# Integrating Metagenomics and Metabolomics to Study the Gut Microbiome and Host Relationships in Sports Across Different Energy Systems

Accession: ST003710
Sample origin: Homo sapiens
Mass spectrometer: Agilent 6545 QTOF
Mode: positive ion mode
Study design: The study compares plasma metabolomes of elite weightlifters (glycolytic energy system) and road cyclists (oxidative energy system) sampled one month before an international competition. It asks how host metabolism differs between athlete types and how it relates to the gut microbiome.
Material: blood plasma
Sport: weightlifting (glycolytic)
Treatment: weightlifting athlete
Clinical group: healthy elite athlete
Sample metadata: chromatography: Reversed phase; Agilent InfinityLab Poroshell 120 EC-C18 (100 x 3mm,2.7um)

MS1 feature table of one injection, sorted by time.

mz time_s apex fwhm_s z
121.064 10 2.1e3 11 -
77.039 12 1.5e3 9 -
97.008 16 2.8e3 9 -
102.947 17 1.3e3 4 -
90.957 20 1.3e3 19 -
121.063 30 1.9e3 14 -
190.944 31 1.9e3 3 -
68.999 32 6.7e3 3 -
60.995 32 3.1e3 3 -
110.072 33 6.6e3 5 -
959.965 33 5.8e3 4 -
943.993 33 1.5e3 5 -
207.051 34 5.3e3 3 -
352.898 34 3.5e3 3 -
221.020 35 5.1e3 3 -
478.938 36 6.9e3 4 -
369.009 37 5.2e3 4 -
269.049 37 3.0e3 4 -
132.003 37 2.9e3 5 -
405.947 37 1.7e3 5 -
959.198 38 6.1e3 3 -
279.057 38 5.9e3 4 -
258.110 38 3.1e3 5 -
317.117 38 1.9e3 6 -
138.053 38 1.7e3 4 -
271.090 38 1.5e3 9 -
974.155 39 8.0e3 4 1
142.086 39 5.8e3 5 -
145.049 39 5.1e3 4 -
682.065 39 4.7e3 4 -
485.359 39 4.1e3 4 -
324.001 39 3.9e3 6 -
241.155 39 3.7e3 4 -
367.991 39 3.5e3 5 -
698.038 39 3.1e3 4 -
126.030 39 3.0e3 5 -
101.059 39 1.8e3 10 -
123.056 39 1.7e3 4 -
165.055 39 1.7e3 4 -
156.077 39 1.7e3 4 -
